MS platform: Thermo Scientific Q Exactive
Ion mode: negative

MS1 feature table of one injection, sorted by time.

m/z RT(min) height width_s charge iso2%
126.950 11.69 4.1e4 37 - -
192.911 11.69 4.0e4 29 - -
201.049 11.72 7.7e4 19 - -
232.924 11.72 6.7e4 17 - -
188.905 11.72 6.5e4 31 - -
286.912 11.72 6.0e4 17 - -
290.037 11.72 5.1e4 16 - -
176.983 11.72 4.6e4 13 - -
99.006 11.74 2.8e5 33 - -
139.999 11.74 4.3e4 9 - -
171.957 11.74 4.1e4 20 - -
165.019 11.76 2.4e5 14 1 -
278.000 11.79 3.0e5 30 - -
196.994 11.79 2.0e5 29 - -
181.009 11.79 1.4e5 19 - -
187.097 11.79 1.3e5 9 - -
313.931 11.79 1.1e5 14 1 -
272.883 11.79 8.0e4 19 - -
256.995 11.79 6.9e4 13 - -
246.981 11.79 5.2e4 26 - -
101.981 11.79 4.7e4 23 - -
236.953 11.81 2.3e5 27 - -
204.970 11.81 7.7e4 17 - -
320.047 11.81 7.5e4 10 - -
240.964 11.81 4.0e4 14 - -
283.028 11.81 3.9e4 12 - -
347.140 11.84 9.7e4 7 - -
156.005 11.84 4.9e4 99 - -
116.111 11.86 3.2e5 17 - -
348.139 11.86 3.2e5 10 1 -
192.958 11.86 5.8e4 13 - -
116.972 11.89 1.5e5 26 - -
285.001 11.91 2.3e5 7 - -
312.988 11.91 1.4e5 18 - -
248.973 11.91 5.9e4 97 - -
240.155 11.91 4.4e4 13 - -
73.020 11.93 2.0e5 4 - -
299.006 11.93 1.4e5 18 - -
289.050 11.93 1.2e5 14 - -
207.058 11.93 1.2e5 9 - -
160.089 11.93 1.0e5 17 - -
475.132 11.93 8.5e4 13 - -
283.141 11.93 7.8e4 13 - -
469.224 11.93 7.1e4 8 - -
115.939 11.93 4.0e4 19 - -
425.068 11.93 3.9e4 13 - -
331.096 11.93 3.8e4 8 - -
143.023 11.96 3.6e5 21 - -
470.227 11.96 2.7e5 14 - -
158.939 11.96 1.3e5 18 - -
382.145 11.98 1.1e5 18 - -
203.869 11.98 1.1e5 25 - -
145.030 11.98 1.0e5 11 - -
249.068 11.98 1.0e5 15 - -
216.830 11.98 4.8e4 13 - -
221.800 11.98 4.2e4 10 - -
365.146 12.00 1.9e5 24 - -
185.046 12.00 9.8e4 6 - -
200.087 12.00 5.3e4 17 - -
267.000 12.00 5.1e4 28 - -
172.142 12.00 4.6e4 10 - -
220.153 12.00 4.6e4 26 - -
534.222 12.00 4.5e4 14 - -
197.093 12.00 4.2e4 21 - -
91.003 12.00 4.0e4 14 - -
220.949 12.03 4.4e5 14 - -
223.155 12.03 2.2e5 21 - -
219.046 12.03 1.9e5 28 - -
215.032 12.03 9.1e4 13 - -
270.092 12.03 7.2e4 17 - -
265.002 12.03 6.0e4 17 - -
197.065 12.03 6.0e4 14 - -
377.079 12.03 5.7e4 13 - -
283.053 12.03 4.9e4 21 - -
249.072 12.03 4.2e4 10 - -
212.834 12.05 1.9e5 29 - -
334.127 12.05 1.9e5 22 - -
277.087 12.05 1.7e5 26 - -
205.867 12.05 1.0e5 17 - -
301.152 12.05 9.8e4 15 - -
90.028 12.05 9.7e4 19 - -
407.136 12.05 9.1e4 15 - -
246.065 12.05 6.6e4 31 - -
368.154 12.05 5.6e4 10 - -
403.086 12.05 5.3e4 13 - -
168.071 12.05 4.0e4 17 - -
479.259 12.07 3.4e5 28 - -
211.072 12.07 1.6e5 27 - -
185.046 12.07 1.5e5 17 - -
116.032 12.07 1.2e5 15 - -
92.028 12.07 1.1e5 4 - -
93.038 12.07 1.1e5 7 - -
350.155 12.07 1.1e5 24 - -
222.053 12.07 8.3e4 28 - -
484.243 12.07 7.1e4 11 - -
258.073 12.07 7.0e4 14 - -
118.051 12.07 5.2e4 8 - -
185.121 12.07 4.2e4 17 - -
153.059 12.10 4.4e5 21 - -
110.045 12.10 4.0e5 10 - -
120.057 12.10 3.3e5 10 - -
267.079 12.10 3.3e5 35 - -
149.113 12.10 2.2e5 12 - -
564.232 12.10 1.9e5 24 - -
401.115 12.10 1.7e5 21 - -
275.108 12.10 9.5e4 18 - -
106.041 12.10 9.3e4 10 - -
402.161 12.10 7.6e4 10 - -
91.003 12.10 7.4e4 18 - -
397.156 12.10 7.0e4 15 - -
326.097 12.10 7.0e4 15 - -
73.048 12.10 6.6e4 11 - -
77.015 12.12 3.4e5 14 - -
369.153 12.12 3.2e5 19 - -
74.044 12.12 3.0e5 8 - -
184.152 12.12 2.5e5 18 - -
327.088 12.12 2.1e5 24 - -
185.104 12.12 2.1e5 10 - -
123.092 12.12 2.0e5 10 - -
247.946 12.12 1.6e5 20 - -
239.077 12.12 1.6e5 19 - -
205.051 12.12 1.4e5 35 - -
145.030 12.12 1.3e5 7 - -
223.020 12.12 1.2e5 33 - -
372.165 12.12 1.2e5 8 - -
136.001 12.12 1.1e5 19 - -
156.066 12.12 1.0e5 11 - -
185.028 12.12 9.7e4 7 - -
281.037 12.12 8.3e4 17 - -
563.229 12.12 6.1e4 15 - -
309.132 12.14 4.4e5 18 - -
219.009 12.14 3.0e5 20 - -
316.170 12.14 2.8e5 21 - -
370.930 12.14 2.6e5 17 - -
183.992 12.14 2.5e5 18 - -
367.153 12.14 2.2e5 18 - -
156.027 12.14 2.1e5 38 - -
222.943 12.14 2.0e5 28 - -
99.027 12.14 1.9e5 17 - -
185.113 12.14 1.6e5 15 - -
185.039 12.14 1.2e5 20 - -
185.117 12.14 1.1e5 8 - -
246.103 12.14 1.0e5 21 - -
71.013 12.14 8.7e4 25 - -
89.991 12.14 8.3e4 10 - -
138.056 12.14 8.2e4 22 - -
138.067 12.14 7.9e4 14 - -
154.001 12.14 7.6e4 18 - -
116.034 12.14 7.5e4 8 - -
155.027 12.14 7.0e4 64 - -
245.153 12.14 6.0e4 8 - -
273.103 12.14 4.2e4 22 - -
91.026 12.14 4.0e4 10 - -
119.045 12.14 3.9e4 12 - -
185.345 12.14 3.8e4 10 - -
118.000 12.17 4.5e5 8 - -
91.058 12.17 3.0e5 17 - -
120.045 12.17 2.8e5 19 - -
89.015 12.17 2.5e5 18 - -
225.054 12.17 2.1e5 26 - -
165.059 12.17 1.4e5 15 - -
116.025 12.17 9.6e4 14 - -
182.066 12.17 9.4e4 14 - -
244.215 12.17 8.9e4 15 - -
353.149 12.17 8.5e4 11 - -
147.048 12.17 7.4e4 15 - -
89.069 12.17 6.7e4 7 - -
547.847 12.17 3.8e4 14 - -
243.090 12.19 3.0e5 21 - -
371.386 12.19 2.7e5 14 - -
413.115 12.19 2.0e5 22 - -
121.032 12.19 1.8e5 22 - -
130.041 12.19 1.7e5 19 - -
228.082 12.19 1.7e5 18 - -
107.042 12.19 1.6e5 14 - -
159.077 12.19 1.1e5 14 - -
174.037 12.19 1.1e5 31 - -
75.063 12.19 1.1e5 10 - -
308.128 12.19 9.1e4 7 - -
230.078 12.19 8.7e4 10 - -
86.024 12.19 7.5e4 11 - -
480.262 12.19 7.4e4 17 - -
161.045 12.19 7.1e4 11 - -
267.066 12.19 4.4e4 29 - -
104.062 12.21 4.3e5 15 - -
117.033 12.21 3.7e5 19 - -
186.077 12.21 3.1e5 22 - -
88.039 12.21 2.9e5 17 - -
281.107 12.21 2.3e5 24 - -
343.065 12.21 1.7e5 29 - -
393.141 12.21 1.7e5 34 - -
278.118 12.21 1.6e5 17 - -
430.177 12.21 1.6e5 12 - -
152.055 12.21 1.5e5 15 - -
307.113 12.21 1.5e5 14 - -
365.139 12.21 1.4e5 13 - -
379.380 12.21 1.3e5 28 - -
214.072 12.21 1.1e5 24 - -
113.024 12.21 1.1e5 29 - -
287.090 12.21 8.9e4 28 - -
